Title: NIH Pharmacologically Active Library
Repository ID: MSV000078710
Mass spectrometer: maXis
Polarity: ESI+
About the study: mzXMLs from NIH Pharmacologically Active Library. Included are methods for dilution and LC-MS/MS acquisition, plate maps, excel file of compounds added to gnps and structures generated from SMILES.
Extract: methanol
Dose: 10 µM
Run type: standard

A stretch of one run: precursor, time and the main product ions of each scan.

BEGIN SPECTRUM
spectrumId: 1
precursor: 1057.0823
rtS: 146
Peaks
946.026, 28; 945.070, 19; 944.975, 35; 944.635, 14; 944.145, 17;
943.991, 100; 931.352, 18; 906.525, 20; 803.695, 19; 798.625, 15;
745.568, 22; 677.960, 21; 662.682, 18; 412.870, 22; 299.931, 35;
140.954, 24; 136.071, 28; 136.038, 20
END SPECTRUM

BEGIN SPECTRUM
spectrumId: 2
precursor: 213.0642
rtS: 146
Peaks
213.060, 100; 209.173, 6; 206.945, 6; 158.915, 33; 153.036, 57;
150.956, 58; 136.075, 58; 133.920, 62; 131.008, 42; 116.048, 50;
104.956, 53
END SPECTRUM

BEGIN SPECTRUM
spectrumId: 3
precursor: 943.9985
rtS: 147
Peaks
943.996, 100; 920.844, 13; 901.977, 13; 800.662, 19; 794.496, 17;
754.770, 14; 747.532, 17; 715.562, 15; 706.625, 12; 662.989, 11;
647.709, 10; 634.756, 13; 599.867, 12; 565.624, 10; 509.209, 11;
488.495, 14; 336.835, 16; 89.101, 20
END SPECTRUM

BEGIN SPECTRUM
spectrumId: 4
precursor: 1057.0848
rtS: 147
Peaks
1039.930, 10; 1021.922, 14; 1013.940, 11; 949.038, 11; 945.975, 11;
944.989, 17; 943.982, 100; 878.656, 6; 877.535, 7; 733.978, 9;
687.033, 15; 625.593, 9; 581.741, 9; 566.130, 12; 537.030, 10;
522.495, 18; 239.805, 7; 136.074, 92
END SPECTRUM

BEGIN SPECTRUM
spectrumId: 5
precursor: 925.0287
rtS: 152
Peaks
923.012, 43; 922.011, 100; 790.986, 6; 790.181, 3; 789.988, 9;
770.141, 2; 678.958, 5; 677.979, 13; 675.983, 2; 565.963, 8;
563.953, 3; 454.930, 3; 453.946, 4; 321.929, 5; 319.931, 3;
300.965, 4; 250.916, 3; 247.930, 3
END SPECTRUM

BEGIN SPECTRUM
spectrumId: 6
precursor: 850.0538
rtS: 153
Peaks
809.488, 28; 809.025, 23; 808.900, 23; 808.102, 25; 808.000, 100;
807.632, 28; 581.740, 28; 561.994, 25; 523.919, 23; 451.988, 20;
451.952, 25; 430.257, 37; 267.004, 30; 263.029, 28; 219.057, 27;
182.962, 29; 174.000, 30; 111.980, 37
END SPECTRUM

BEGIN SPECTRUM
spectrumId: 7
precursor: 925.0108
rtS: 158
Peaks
923.012, 40; 922.011, 100; 790.994, 4; 789.993, 15; 678.968, 2;
677.975, 11; 657.941, 3; 565.965, 5; 453.953, 2; 433.940, 2;
321.929, 7; 247.942, 2; 236.955, 3
END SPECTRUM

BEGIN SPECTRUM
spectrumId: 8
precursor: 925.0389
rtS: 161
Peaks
923.011, 37; 922.009, 100; 921.604, 4; 807.989, 4; 791.024, 3;
789.994, 9; 678.985, 4; 677.969, 12; 657.955, 3; 565.958, 6;
451.950, 3; 433.952, 3; 339.925, 3; 321.926, 3; 262.010, 3;
250.912, 4; 247.931, 3; 185.949, 3
END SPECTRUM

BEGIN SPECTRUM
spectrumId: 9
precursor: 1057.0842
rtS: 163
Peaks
975.966, 22; 945.999, 23; 944.000, 100; 909.914, 26; 881.998, 21;
797.349, 23; 779.393, 23; 678.836, 22; 597.734, 26; 462.942, 29;
462.809, 29; 451.506, 27; 279.110, 24; 266.137, 33; 228.085, 26;
226.765, 33; 137.075, 27; 136.071, 76
END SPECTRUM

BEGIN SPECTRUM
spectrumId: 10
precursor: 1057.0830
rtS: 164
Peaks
944.987, 33; 944.096, 16; 943.990, 100; 942.770, 14; 929.610, 16;
787.706, 16; 684.792, 17; 587.723, 14; 581.131, 13; 566.277, 15;
559.995, 13; 523.874, 15; 490.371, 23; 246.021, 17; 139.014, 13;
137.080, 14; 136.072, 62; 94.113, 16
END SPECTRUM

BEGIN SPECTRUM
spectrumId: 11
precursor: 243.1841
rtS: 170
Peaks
228.952, 8; 217.862, 10; 208.940, 10; 184.173, 11; 183.108, 6;
174.013, 8; 170.895, 6; 166.963, 9; 128.108, 19; 126.053, 6;
124.114, 12; 123.117, 31; 105.071, 7; 103.095, 11; 102.091, 100;
101.850, 10; 95.090, 8; 59.026, 9
END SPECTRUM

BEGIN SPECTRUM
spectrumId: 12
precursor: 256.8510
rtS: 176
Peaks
227.139, 30; 202.106, 49; 190.889, 32; 164.914, 36; 162.939, 30;
156.100, 43; 152.953, 30; 145.049, 81; 135.009, 37; 128.106, 67;
127.964, 39; 123.120, 100; 121.102, 32; 115.002, 32; 102.094, 34;
95.085, 34; 93.054, 30; 65.983, 32
END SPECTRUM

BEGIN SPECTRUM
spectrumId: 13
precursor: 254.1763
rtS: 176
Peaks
245.160, 36; 234.957, 33; 218.933, 45; 216.054, 39; 202.108, 100;
188.032, 49; 160.908, 31; 148.074, 52; 145.048, 51; 133.062, 37;
132.966, 38; 126.960, 36; 126.058, 40; 123.116, 40; 103.099, 41;
102.092, 45; 101.022, 41; 86.045, 59
END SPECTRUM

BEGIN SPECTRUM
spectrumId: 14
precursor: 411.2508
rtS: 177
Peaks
411.249, 61; 324.208, 15; 323.227, 13; 262.903, 13; 254.106, 16;
253.108, 14; 199.169, 15; 196.067, 30; 195.064, 100; 185.163, 17;
171.158, 13; 155.025, 15; 152.062, 17; 152.047, 17; 141.139, 44;
139.076, 14; 126.031, 17; 114.088, 18
END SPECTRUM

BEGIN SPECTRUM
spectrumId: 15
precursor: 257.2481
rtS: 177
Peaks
239.007, 10; 228.131, 11; 203.115, 10; 202.104, 28; 182.102, 11;
162.069, 11; 146.055, 12; 145.052, 11; 130.108, 10; 127.059, 11;
125.077, 11; 124.125, 11; 123.115, 52; 108.091, 20; 102.091, 100;
101.022, 13; 99.042, 14; 95.088, 10
END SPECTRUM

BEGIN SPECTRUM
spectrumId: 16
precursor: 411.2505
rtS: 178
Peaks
411.247, 27; 254.109, 6; 253.105, 14; 199.180, 10; 196.068, 15;
195.064, 100; 171.150, 6; 167.069, 5; 166.061, 3; 152.046, 5;
142.139, 3; 141.141, 13; 141.017, 4; 139.074, 6; 122.041, 3;
116.107, 4; 114.092, 7; 102.094, 3
END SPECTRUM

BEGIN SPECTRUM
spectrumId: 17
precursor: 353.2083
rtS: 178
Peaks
254.116, 10; 253.106, 19; 228.097, 12; 227.062, 16; 224.961, 10;
196.067, 24; 195.063, 100; 171.194, 18; 167.071, 13; 142.141, 12;
141.140, 24; 140.074, 14; 139.074, 15; 131.990, 13; 117.049, 16;
113.104, 20; 105.038, 14; 98.091, 12
END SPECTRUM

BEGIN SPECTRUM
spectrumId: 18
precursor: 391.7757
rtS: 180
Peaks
318.201, 37; 315.155, 40; 311.129, 37; 291.831, 58; 284.191, 43;
235.885, 36; 234.176, 47; 217.047, 38; 210.961, 36; 202.109, 46;
149.025, 100; 142.079, 36; 135.014, 41; 123.114, 36; 123.081, 45;
116.107, 86; 102.089, 40; 94.076, 44
END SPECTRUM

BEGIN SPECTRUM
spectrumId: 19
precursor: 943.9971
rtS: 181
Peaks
943.999, 100; 828.548, 37; 825.371, 35; 794.845, 46; 773.261, 36;
725.698, 36; 705.689, 33; 700.633, 34; 663.733, 38; 640.940, 48;
483.966, 36; 415.917, 36; 403.905, 38; 401.991, 34; 397.935, 35;
395.474, 45; 393.995, 34; 133.991, 38
END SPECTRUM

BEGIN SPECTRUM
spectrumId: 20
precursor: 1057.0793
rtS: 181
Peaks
977.963, 14; 944.986, 18; 943.997, 100; 881.993, 14; 830.979, 17;
774.988, 15; 767.102, 13; 765.223, 13; 755.898, 14; 719.663, 15;
697.944, 13; 676.862, 16; 602.601, 13; 591.266, 12; 513.964, 19;
462.120, 22; 190.881, 18; 136.074, 54
END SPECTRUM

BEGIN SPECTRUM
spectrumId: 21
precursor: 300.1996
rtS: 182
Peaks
298.213, 23; 257.251, 23; 245.148, 52; 227.138, 57; 221.088, 24;
216.121, 59; 202.106, 64; 195.058, 25; 146.055, 32; 145.050, 100;
143.093, 76; 134.942, 26; 133.959, 27; 126.057, 23; 123.116, 63;
116.106, 51; 102.091, 23; 57.929, 25
END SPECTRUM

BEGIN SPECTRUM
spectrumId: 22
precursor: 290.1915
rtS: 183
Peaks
257.091, 42; 232.935, 36; 224.931, 52; 218.077, 37; 204.929, 39;
202.107, 86; 183.990, 34; 163.079, 42; 156.102, 43; 145.048, 42;
128.097, 37; 128.068, 54; 126.054, 39; 123.116, 81; 121.087, 41;
107.032, 36; 102.091, 100; 90.060, 31
END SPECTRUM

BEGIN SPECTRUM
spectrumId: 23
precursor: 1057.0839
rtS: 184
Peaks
995.989, 23; 946.017, 27; 945.063, 35; 944.965, 25; 943.994, 100;
921.955, 34; 900.596, 41; 836.063, 26; 813.196, 28; 755.333, 39;
750.146, 45; 734.787, 35; 700.127, 23; 644.855, 26; 608.723, 23;
593.930, 25; 167.068, 25; 136.076, 68
END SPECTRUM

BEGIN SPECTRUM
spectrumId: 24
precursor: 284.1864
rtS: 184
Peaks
262.951, 11; 228.129, 13; 216.923, 11; 203.100, 14; 202.106, 100;
168.843, 11; 145.049, 80; 143.186, 18; 141.122, 11; 138.925, 11;
126.056, 14; 123.115, 52; 103.085, 15; 102.091, 14; 101.025, 14;
99.046, 21; 93.052, 14; 45.056, 15
END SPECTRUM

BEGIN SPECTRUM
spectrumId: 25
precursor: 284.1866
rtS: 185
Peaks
229.146, 11; 228.121, 10; 215.095, 13; 203.107, 14; 202.108, 93;
152.058, 11; 146.052, 23; 145.049, 100; 144.062, 13; 140.145, 11;
127.050, 10; 123.115, 58; 121.113, 10; 110.096, 11; 102.091, 20;
102.069, 12; 101.021, 25; 99.046, 34
END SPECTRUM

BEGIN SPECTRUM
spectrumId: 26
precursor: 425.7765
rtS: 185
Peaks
385.233, 17; 311.199, 18; 297.698, 17; 253.158, 19; 243.142, 15;
228.245, 16; 227.143, 16; 203.112, 45; 202.108, 100; 184.133, 32;
170.081, 17; 162.079, 16; 157.158, 16; 156.100, 20; 143.096, 21;
124.116, 18; 123.119, 22; 102.093, 19
END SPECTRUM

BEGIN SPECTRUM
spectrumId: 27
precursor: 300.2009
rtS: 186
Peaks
228.118, 20; 202.104, 40; 202.044, 18; 199.773, 24; 195.069, 17;
193.139, 21; 178.088, 17; 159.065, 34; 143.001, 23; 135.964, 19;
123.117, 41; 116.112, 18; 115.036, 55; 102.092, 100; 101.028, 19;
99.044, 28; 95.086, 21; 80.026, 18
END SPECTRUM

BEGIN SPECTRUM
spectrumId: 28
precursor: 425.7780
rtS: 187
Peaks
393.267, 25; 367.321, 22; 333.879, 21; 324.824, 22; 324.224, 31;
285.177, 88; 284.192, 26; 245.146, 21; 243.142, 22; 228.121, 32;
202.106, 100; 184.132, 27; 162.072, 22; 145.046, 35; 143.092, 27;
126.055, 38; 123.114, 21; 102.089, 27
END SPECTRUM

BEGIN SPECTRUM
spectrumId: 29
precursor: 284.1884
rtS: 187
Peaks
258.897, 12; 251.133, 16; 245.144, 14; 227.130, 14; 202.110, 100;
191.046, 12; 145.048, 54; 144.070, 13; 143.094, 16; 128.102, 12;
126.062, 14; 124.119, 13; 123.118, 30; 102.093, 16; 101.018, 13;
98.100, 16; 82.982, 13; 53.997, 18
END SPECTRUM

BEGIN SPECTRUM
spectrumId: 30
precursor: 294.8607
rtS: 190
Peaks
275.015, 18; 234.039, 18; 216.126, 28; 203.113, 50; 202.105, 100;
145.053, 42; 143.096, 23; 124.122, 16; 123.119, 68; 117.955, 17;
115.038, 22; 112.067, 18; 105.075, 16; 103.093, 20; 102.091, 49;
99.045, 16; 95.087, 20; 82.915, 17
END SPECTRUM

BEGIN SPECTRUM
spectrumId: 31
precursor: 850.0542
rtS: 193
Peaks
812.975, 19; 809.013, 35; 807.986, 100; 735.160, 24; 693.046, 19;
675.973, 22; 655.969, 18; 648.449, 24; 640.768, 18; 626.245, 22;
622.754, 21; 594.066, 19; 590.249, 20; 562.154, 19; 457.940, 21;
342.934, 19; 301.145, 18; 227.926, 22
END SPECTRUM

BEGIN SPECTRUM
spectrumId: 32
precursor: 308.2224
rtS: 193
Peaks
282.107, 28; 246.090, 28; 246.058, 26; 216.134, 37; 202.105, 37;
177.080, 27; 163.074, 28; 159.067, 34; 152.046, 25; 145.048, 56;
133.074, 27; 129.965, 28; 122.072, 28; 117.103, 27; 116.108, 100;
115.047, 34; 105.074, 28; 99.043, 53
END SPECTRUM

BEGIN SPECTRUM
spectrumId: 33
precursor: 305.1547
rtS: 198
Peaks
243.114, 54; 230.086, 50; 224.132, 54; 218.156, 52; 202.109, 54;
199.129, 60; 195.070, 69; 161.098, 47; 157.106, 50; 151.948, 57;
147.079, 52; 146.950, 60; 141.134, 50; 133.065, 47; 123.083, 67;
121.065, 100; 119.091, 54; 74.005, 71
END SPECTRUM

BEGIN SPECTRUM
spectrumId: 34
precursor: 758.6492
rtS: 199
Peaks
596.280, 2; 595.275, 3; 553.236, 6; 552.237, 21; 522.203, 2;
521.192, 6; 509.192, 2; 386.154, 3; 299.146, 11; 298.143, 100;
284.126, 2; 283.125, 10; 279.099, 3; 267.102, 4; 253.088, 2;
229.084, 2
END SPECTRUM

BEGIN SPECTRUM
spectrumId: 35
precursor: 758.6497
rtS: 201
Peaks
596.278, 3; 595.276, 5; 553.244, 7; 552.235, 14; 521.192, 4;
299.147, 13; 298.144, 100; 284.128, 2; 283.122, 10; 267.109, 2;
253.087, 3; 229.090, 2
END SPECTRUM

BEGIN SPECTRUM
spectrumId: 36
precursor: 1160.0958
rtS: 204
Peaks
1039.924, 8; 742.696, 8; 431.799, 10; 377.194, 9; 294.930, 12;
257.098, 10; 242.091, 9; 241.069, 19; 240.894, 7; 240.089, 8;
239.088, 100; 200.119, 9; 184.168, 10; 183.030, 11; 178.936, 8;
133.973, 8; 96.065, 9; 50.077, 9
END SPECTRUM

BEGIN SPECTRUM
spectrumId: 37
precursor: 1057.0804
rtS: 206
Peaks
1037.833, 25; 957.851, 18; 948.315, 16; 945.982, 19; 945.063, 15;
945.012, 19; 944.962, 16; 943.992, 100; 907.646, 15; 807.780, 15;
798.665, 14; 756.674, 18; 748.991, 17; 654.805, 29; 491.866, 17;
481.395, 19; 462.830, 29; 136.076, 20
END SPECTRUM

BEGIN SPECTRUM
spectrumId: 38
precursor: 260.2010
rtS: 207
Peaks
260.204, 54; 258.179, 19; 243.193, 14; 242.189, 100; 216.997, 15;
190.123, 17; 187.086, 22; 186.125, 17; 184.119, 24; 177.170, 15;
167.146, 14; 163.125, 16; 162.125, 22; 157.084, 14; 131.084, 15;
128.055, 17; 104.952, 14; 104.055, 13
END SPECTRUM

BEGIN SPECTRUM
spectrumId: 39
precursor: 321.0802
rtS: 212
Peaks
290.897, 17; 276.021, 92; 274.059, 17; 274.021, 99; 247.992, 24;
207.051, 15; 197.118, 18; 193.981, 17; 187.056, 18; 174.983, 15;
171.014, 17; 168.074, 21; 167.074, 100; 166.184, 17; 149.130, 16;
145.053, 17; 135.099, 18; 103.056, 17
END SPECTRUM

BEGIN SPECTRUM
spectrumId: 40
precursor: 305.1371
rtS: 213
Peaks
253.101, 26; 218.939, 14; 213.135, 13; 199.179, 24; 195.065, 100;
167.071, 12; 161.099, 29; 147.083, 16; 139.075, 30; 124.930, 14;
122.030, 18; 121.065, 16; 117.067, 21; 115.055, 12; 113.944, 12;
97.917, 12; 91.052, 14; 89.095, 15
END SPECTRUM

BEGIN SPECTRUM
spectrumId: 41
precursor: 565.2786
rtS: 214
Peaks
545.955, 11; 451.494, 14; 442.468, 10; 309.219, 11; 296.153, 24;
263.110, 12; 261.115, 11; 253.109, 16; 252.899, 12; 251.888, 10;
233.918, 13; 229.942, 11; 196.069, 10; 195.065, 100; 194.783, 11;
154.058, 12; 107.053, 10; 86.054, 9
END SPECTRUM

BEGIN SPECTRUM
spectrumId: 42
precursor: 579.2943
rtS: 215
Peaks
561.249, 25; 505.243, 21; 390.935, 20; 311.170, 24; 310.165, 19;
308.936, 19; 283.879, 19; 253.121, 25; 196.072, 23; 195.065, 100;
167.815, 19; 166.079, 19; 152.169, 20; 152.056, 21; 145.050, 22;
141.016, 24; 135.157, 26; 45.986, 20
END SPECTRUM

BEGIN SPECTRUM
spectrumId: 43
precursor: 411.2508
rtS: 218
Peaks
411.249, 21; 408.076, 4; 310.263, 5; 254.105, 5; 253.108, 21;
200.182, 4; 199.178, 13; 196.066, 10; 195.065, 100; 171.152, 7;
163.883, 4; 153.046, 7; 141.875, 6; 141.139, 12; 127.077, 4;
123.121, 4; 116.105, 12; 108.019, 4
END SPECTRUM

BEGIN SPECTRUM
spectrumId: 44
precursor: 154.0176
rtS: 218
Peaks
154.021, 100; 99.000, 42; 46.745, 25
END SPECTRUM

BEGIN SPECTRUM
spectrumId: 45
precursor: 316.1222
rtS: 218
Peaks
316.120, 38; 261.070, 41; 253.140, 38; 253.104, 67; 225.086, 35;
214.060, 33; 195.065, 100; 185.077, 32; 168.083, 39; 167.036, 41;
140.912, 36; 129.079, 39; 125.014, 37; 119.091, 45; 117.069, 37;
107.044, 33; 106.038, 37; 105.067, 37
END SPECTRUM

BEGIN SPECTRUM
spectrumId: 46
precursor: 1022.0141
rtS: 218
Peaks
921.979, 48; 877.647, 38; 871.373, 46; 767.013, 57; 701.471, 39;
661.616, 39; 627.284, 45; 605.312, 41; 542.788, 38; 467.212, 61;
448.951, 42; 394.714, 66; 394.239, 40; 393.230, 100; 300.869, 60;
226.963, 40; 195.793, 54; 153.145, 48
END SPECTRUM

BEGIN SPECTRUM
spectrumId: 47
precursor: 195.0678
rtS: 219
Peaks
184.033, 13; 165.017, 14; 152.046, 70; 151.037, 100; 139.074, 17;
137.022, 98; 136.009, 10; 124.055, 17; 122.072, 14; 122.035, 49;
121.029, 34; 109.027, 55; 108.022, 24; 107.014, 40; 106.041, 12;
92.994, 10; 92.065, 10; 92.023, 15
END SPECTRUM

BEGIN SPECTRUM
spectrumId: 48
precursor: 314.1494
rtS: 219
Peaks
270.054, 14; 260.058, 34; 231.056, 18; 197.097, 14; 195.060, 100;
191.098, 14; 185.125, 13; 176.069, 13; 168.034, 13; 152.041, 15;
151.039, 12; 139.072, 13; 133.094, 13; 126.049, 12; 124.057, 15;
105.044, 17; 101.026, 18; 50.925, 18
END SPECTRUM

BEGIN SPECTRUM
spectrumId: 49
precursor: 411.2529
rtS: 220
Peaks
310.166, 3; 254.106, 3; 253.108, 17; 199.182, 6; 196.067, 11;
195.065, 100; 171.150, 7; 167.067, 3; 152.047, 5; 141.139, 10;
139.074, 5; 124.055, 3; 116.106, 4; 102.089, 2; 96.083, 3
END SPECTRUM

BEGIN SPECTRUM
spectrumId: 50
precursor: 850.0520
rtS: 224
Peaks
809.999, 15; 809.013, 14; 808.008, 100; 806.734, 15; 763.072, 17;
705.134, 18; 676.986, 14; 622.208, 15; 588.563, 17; 569.773, 14;
432.916, 14; 414.291, 18; 348.983, 14; 310.168, 16; 293.922, 15;
272.894, 14; 226.954, 16; 182.960, 18
END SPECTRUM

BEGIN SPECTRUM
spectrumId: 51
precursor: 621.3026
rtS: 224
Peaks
621.304, 5; 370.213, 5; 369.200, 8; 314.103, 6; 311.163, 4;
310.163, 15; 254.110, 13; 253.107, 75; 212.062, 7; 197.066, 8;
196.069, 16; 195.064, 100; 167.161, 7; 167.072, 5; 151.039, 8;
112.911, 5; 101.072, 5; 68.097, 5
END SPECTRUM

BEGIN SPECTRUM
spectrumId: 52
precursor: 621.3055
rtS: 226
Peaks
434.138, 25; 391.257, 27; 369.188, 36; 336.182, 35; 310.159, 47;
304.130, 24; 303.766, 22; 296.089, 23; 279.845, 25; 253.105, 100;
239.081, 21; 196.063, 33; 195.063, 98; 179.157, 21; 153.136, 26;
151.122, 20; 136.161, 20; 131.921, 20
END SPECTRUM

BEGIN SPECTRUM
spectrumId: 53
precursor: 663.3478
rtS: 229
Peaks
663.351, 74; 495.275, 8; 452.279, 14; 451.276, 10; 423.246, 8;
368.204, 9; 279.133, 7; 278.136, 6; 253.106, 25; 250.108, 6;
196.066, 16; 195.065, 100; 153.139, 6; 139.079, 6; 113.104, 5;
98.097, 6; 95.055, 5; 79.023, 7
END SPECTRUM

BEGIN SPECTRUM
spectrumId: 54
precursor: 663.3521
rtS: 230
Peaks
663.347, 58; 460.799, 2; 452.280, 5; 451.277, 5; 423.246, 5;
393.230, 6; 368.194, 3; 354.191, 3; 278.132, 3; 254.117, 4;
253.105, 22; 239.213, 2; 196.069, 13; 195.065, 100; 153.137, 5;
152.045, 6; 139.075, 4; 109.064, 4
END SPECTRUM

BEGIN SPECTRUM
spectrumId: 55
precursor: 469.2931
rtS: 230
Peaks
469.287, 87; 426.817, 16; 393.220, 20; 322.955, 17; 310.182, 17;
304.929, 19; 255.113, 38; 236.111, 17; 222.787, 25; 199.180, 22;
196.066, 21; 195.065, 100; 193.112, 22; 160.131, 22; 147.039, 17;
111.089, 17; 110.093, 20; 78.997, 17
END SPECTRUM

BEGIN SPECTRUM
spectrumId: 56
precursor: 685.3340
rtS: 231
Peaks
685.329, 44; 651.874, 9; 474.958, 10; 452.278, 34; 451.277, 100;
449.247, 10; 440.887, 10; 424.255, 11; 423.243, 19; 408.220, 10;
378.939, 10; 332.833, 10; 195.062, 14; 154.144, 10; 153.144, 16;
137.115, 9; 101.964, 10; 98.095, 9
END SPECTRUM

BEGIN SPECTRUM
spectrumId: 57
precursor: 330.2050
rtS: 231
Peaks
257.221, 9; 253.107, 11; 196.069, 17; 195.064, 100; 195.020, 4;
184.060, 4; 184.036, 6; 167.072, 9; 154.060, 5; 153.022, 5;
152.046, 22; 151.040, 12; 139.076, 19; 137.024, 12; 124.052, 9;
122.037, 5; 109.067, 5; 96.075, 5
END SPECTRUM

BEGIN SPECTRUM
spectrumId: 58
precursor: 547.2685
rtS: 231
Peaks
484.216, 12; 483.226, 12; 320.926, 10; 314.847, 11; 253.114, 14;
208.103, 10; 197.070, 25; 196.068, 35; 195.064, 100; 194.833, 13;
183.955, 16; 166.151, 11; 158.900, 11; 139.073, 14; 133.975, 11;
124.052, 16; 111.894, 10; 72.959, 17
END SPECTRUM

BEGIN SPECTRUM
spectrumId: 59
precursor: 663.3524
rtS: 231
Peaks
663.345, 63; 451.283, 6; 411.246, 4; 393.238, 9; 364.929, 4;
354.183, 5; 320.805, 5; 310.168, 10; 253.106, 17; 250.099, 4;
246.734, 4; 201.973, 5; 196.068, 22; 195.065, 100; 171.160, 5;
167.004, 4; 153.136, 12; 152.048, 4
END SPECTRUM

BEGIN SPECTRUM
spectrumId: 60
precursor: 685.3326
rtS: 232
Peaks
648.393, 42; 546.857, 38; 473.801, 31; 471.170, 41; 451.289, 100;
450.822, 32; 400.082, 42; 352.931, 27; 352.901, 30; 350.036, 29;
294.189, 35; 292.852, 39; 278.941, 36; 239.087, 41; 230.920, 27;
214.938, 31; 153.142, 55; 133.984, 50
END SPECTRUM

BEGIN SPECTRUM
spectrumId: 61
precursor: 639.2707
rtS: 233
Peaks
639.265, 77; 463.254, 26; 429.188, 31; 399.175, 28; 393.232, 35;
382.940, 27; 317.967, 26; 285.915, 27; 253.103, 41; 240.064, 27;
229.024, 82; 195.111, 31; 195.064, 100; 193.117, 29; 158.912, 38;
153.138, 48; 122.094, 32; 64.972, 31
END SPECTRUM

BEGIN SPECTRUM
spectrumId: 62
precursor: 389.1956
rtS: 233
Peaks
314.161, 31; 313.167, 50; 312.162, 100; 266.161, 17; 238.172, 14;
237.165, 22; 225.125, 12; 196.132, 17; 195.136, 32; 183.135, 14;
176.149, 12; 168.151, 13; 165.063, 15; 151.146, 23; 139.074, 15;
121.106, 16; 111.081, 12; 107.082, 12
END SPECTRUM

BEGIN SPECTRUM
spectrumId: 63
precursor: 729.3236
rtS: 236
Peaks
590.694, 10; 572.770, 10; 495.261, 14; 451.279, 9; 415.218, 19;
394.234, 40; 393.236, 100; 341.240, 13; 311.178, 10; 298.843, 10;
296.943, 11; 253.104, 20; 195.067, 9; 192.979, 9; 181.169, 9;
157.893, 10; 154.144, 10; 122.098, 11
END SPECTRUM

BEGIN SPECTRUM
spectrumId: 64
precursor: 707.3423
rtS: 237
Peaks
707.337, 40; 497.286, 8; 495.277, 17; 398.197, 10; 254.107, 10;
253.106, 100; 252.934, 10; 214.757, 8; 196.067, 21; 195.066, 68;
188.043, 8; 179.162, 8; 175.819, 10; 153.138, 10; 152.045, 9;
139.075, 8; 138.901, 8; 117.110, 9
END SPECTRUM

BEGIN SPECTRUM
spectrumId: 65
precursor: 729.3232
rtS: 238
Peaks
685.323, 59; 509.838, 41; 452.273, 47; 451.293, 53; 415.207, 38;
396.230, 33; 394.231, 36; 393.234, 100; 388.840, 35; 376.873, 38;
359.886, 27; 311.168, 32; 309.891, 34; 302.117, 27; 250.118, 28;
206.842, 28; 153.137, 32; 108.072, 41
END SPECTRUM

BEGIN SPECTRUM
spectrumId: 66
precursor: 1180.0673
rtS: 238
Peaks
1148.988, 16; 1100.960, 18; 990.789, 19; 965.171, 19; 944.009, 30;
836.265, 16; 796.382, 15; 773.980, 15; 706.403, 24; 314.085, 21;
307.084, 20; 301.221, 20; 261.057, 16; 260.055, 16; 259.112, 22;
259.057, 100; 254.046, 18; 135.002, 18
END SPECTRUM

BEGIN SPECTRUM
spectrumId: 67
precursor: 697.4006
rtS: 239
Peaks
503.057, 8; 362.202, 9; 361.192, 12; 360.193, 66; 258.145, 6;
241.139, 22; 240.135, 100; 238.064, 6; 219.161, 11; 218.153, 59;
212.900, 7; 178.992, 7; 167.143, 7; 165.042, 7; 144.049, 7;
143.045, 30; 130.017, 8; 106.071, 7
END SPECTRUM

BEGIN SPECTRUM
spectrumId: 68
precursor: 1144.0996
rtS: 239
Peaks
1123.608, 10; 1042.975, 13; 971.054, 12; 945.001, 10; 944.006, 25;
861.916, 22; 851.221, 9; 796.068, 16; 711.734, 12; 708.653, 12;
651.295, 10; 499.154, 10; 259.067, 14; 227.164, 18; 223.096, 100;
222.141, 12; 219.101, 13; 104.124, 13
END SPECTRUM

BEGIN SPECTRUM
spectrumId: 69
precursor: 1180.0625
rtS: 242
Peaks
1072.569, 19; 944.963, 22; 944.121, 28; 943.992, 58; 924.235, 18;
901.821, 17; 823.119, 17; 730.736, 16; 703.132, 18; 532.639, 18;
278.166, 15; 261.051, 23; 260.061, 36; 259.131, 33; 259.055, 100;
231.050, 20; 135.910, 15; 134.995, 19
END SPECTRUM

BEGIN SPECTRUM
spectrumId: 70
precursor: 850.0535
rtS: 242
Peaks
821.709, 28; 809.993, 29; 808.996, 49; 808.102, 32; 808.007, 100;
718.659, 28; 675.994, 29; 583.965, 30; 463.091, 31; 451.967, 27;
432.961, 29; 418.987, 32; 359.188, 37; 333.814, 27; 287.158, 29;
256.960, 29; 241.157, 31; 156.008, 37
END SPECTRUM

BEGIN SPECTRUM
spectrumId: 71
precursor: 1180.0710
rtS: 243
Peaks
1136.958, 12; 969.913, 13; 945.005, 15; 944.635, 11; 943.991, 17;
866.140, 10; 846.779, 13; 838.604, 11; 701.392, 12; 667.013, 12;
558.010, 11; 506.276, 16; 362.849, 12; 260.063, 26; 259.978, 13;
259.057, 100; 222.274, 14; 214.973, 12
END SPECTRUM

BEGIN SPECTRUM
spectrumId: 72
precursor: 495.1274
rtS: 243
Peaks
450.796, 23; 443.067, 22; 418.836, 21; 390.101, 27; 360.823, 17;
341.215, 20; 338.038, 18; 294.035, 18; 263.927, 19; 261.060, 21;
260.054, 46; 259.053, 100; 258.123, 24; 253.108, 30; 202.120, 23;
190.079, 17; 155.055, 19; 103.038, 19
END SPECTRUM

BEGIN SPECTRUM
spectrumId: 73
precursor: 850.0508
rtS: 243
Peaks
808.142, 28; 808.010, 100; 713.089, 29; 617.787, 40; 536.067, 29;
490.997, 33; 428.838, 30; 400.962, 37; 373.892, 35; 370.145, 40;
369.078, 33; 347.716, 32; 290.140, 32; 264.157, 33; 247.024, 30;
246.918, 35; 202.067, 27; 135.005, 40
END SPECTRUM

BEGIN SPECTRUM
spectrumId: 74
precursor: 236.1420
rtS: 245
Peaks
233.994, 27; 160.992, 16; 148.118, 29; 143.127, 33; 142.119, 100;
142.093, 34; 138.056, 51; 137.054, 38; 136.055, 59; 124.112, 34;
84.059, 23; 72.969, 29
END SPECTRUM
